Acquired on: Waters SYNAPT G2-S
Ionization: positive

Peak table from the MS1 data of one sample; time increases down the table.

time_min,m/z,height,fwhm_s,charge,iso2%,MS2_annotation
2.77,221.079,4.9e3,75,-,-,
2.77,293.136,3.6e3,65,-,-,
2.83,330.100,2.4e6,25,1,-,C17H17ClN3O2+
2.83,287.057,2.7e5,29,-,-,
2.83,346.119,5.1e4,46,1,-,
2.83,480.185,6.6e3,25,-,-,
2.91,334.119,8.2e4,12,1,-,
2.91,305.093,4.9e4,21,-,-,
2.91,344.103,4.1e4,12,-,-,
2.91,316.109,1.8e4,12,-,-,
2.91,137.060,1.4e4,21,-,-,
2.91,129.067,5.7e3,16,-,-,
2.91,407.094,4.8e3,25,-,-,
2.97,362.114,4.2e5,12,1,-,C20H16N3O4+
2.97,279.131,4.2e4,16,-,-,
2.97,399.125,3.4e4,24,-,-,
2.97,384.095,2.8e4,12,-,-,
2.97,346.095,2.4e4,17,-,-,
2.97,227.126,1.0e4,21,-,-,
2.97,388.232,8.2e3,16,-,-,
2.97,348.093,7.8e3,25,-,-,
2.97,316.211,5.3e3,33,-,-,
3.03,538.145,1.9e5,12,-,-,
3.03,239.089,5.3e4,33,-,-,
3.03,506.130,2.4e4,16,-,-,
3.03,207.101,5.8e3,20,-,-,
3.03,467.151,5.0e3,12,-,-,
3.03,264.120,4.1e3,37,-,-,
3.11,345.151,4.5e4,20,-,-,
3.11,291.131,9.6e3,24,-,-,
3.11,209.115,8.7e3,25,-,-,
3.11,463.156,7.5e3,20,-,-,
3.11,445.166,6.2e3,29,-,-,
3.11,407.131,6.2e3,29,-,-,
3.11,225.110,5.8e3,20,-,-,
3.17,332.140,2.4e6,12,1,2,
3.17,314.129,1.0e5,12,1,-,
3.17,272.186,9.6e4,22,-,-,
3.17,354.122,8.8e4,12,1,-,
3.17,288.150,7.7e4,17,1,-,
3.17,330.100,6.2e4,17,-,-,
3.17,231.056,4.0e4,12,-,-,
3.17,191.070,3.0e4,25,-,-,
3.17,245.108,2.1e4,17,1,-,
3.17,249.067,1.3e4,20,-,-,
3.17,203.062,8.5e3,22,-,-,
3.17,427.156,6.2e3,32,1,-,
3.17,311.146,5.3e3,29,-,-,
3.17,302.099,4.7e3,25,-,-,
3.17,260.090,4.5e3,17,-,-,
3.25,364.129,7.0e5,13,-,-,
3.25,284.185,2.0e4,17,1,-,
3.25,483.146,1.5e4,22,1,-,
3.25,387.162,9.9e3,22,-,-,
3.25,206.081,8.2e3,17,-,-,
3.25,188.071,7.4e3,17,-,-,
3.25,130.065,5.5e3,17,-,-,
3.25,307.115,4.2e3,24,-,-,
3.31,385.146,2.7e4,17,1,-,
3.31,473.197,1.6e4,17,-,-,
3.31,365.124,1.2e4,32,-,-,
3.31,287.146,8.4e3,17,-,-,
3.31,253.105,3.5e3,17,-,-,
3.39,269.135,4.8e3,29,-,-,
3.39,381.117,4.4e3,15,-,-,
3.45,410.056,5.5e5,17,-,-,C17H17ClN3O5S+
3.45,412.053,1.9e5,17,-,-,
3.45,330.100,1.6e5,12,-,-,
3.45,332.097,4.5e4,12,-,-,
3.45,332.242,3.3e4,20,-,-,
3.45,287.057,1.8e4,20,1,-,
3.45,203.070,9.4e3,17,-,-,
3.45,396.167,8.4e3,24,-,-,
3.45,181.086,8.3e3,29,-,-,
3.45,135.044,4.8e3,20,-,-,
3.45,469.177,4.6e3,25,-,-,
3.45,239.126,4.3e3,29,-,-,
3.45,237.043,4.0e3,20,-,-,
3.45,282.131,3.7e3,20,-,-,
3.45,271.165,3.5e3,15,-,-,
3.51,334.119,1.2e6,12,1,-,C16H17FN3O4+
3.51,356.101,2.2e5,12,1,-,C16H16FN3NaO4+
3.51,316.109,1.2e5,12,1,-,
3.51,330.136,3.0e4,20,-,-,
3.51,221.079,1.6e4,12,-,-,
3.51,217.040,1.5e4,15,1,-,
3.51,411.197,1.1e4,15,-,-,
3.51,462.232,9.9e3,15,1,-,
3.51,345.081,7.7e3,25,-,-,
3.51,135.081,4.2e3,15,-,-,
3.59,170.060,5.8e5,13,-,-,
3.59,321.088,3.5e5,17,-,-,
3.59,349.089,6.7e4,25,-,-,
3.59,380.125,5.3e4,20,-,-,
3.59,115.054,2.2e4,17,-,-,
3.59,302.196,1.4e4,20,-,-,
3.59,274.201,1.0e4,13,-,-,
3.59,199.021,1.0e4,17,-,-,
3.59,344.242,8.0e3,29,-,-,
3.59,358.222,7.5e3,37,-,-,
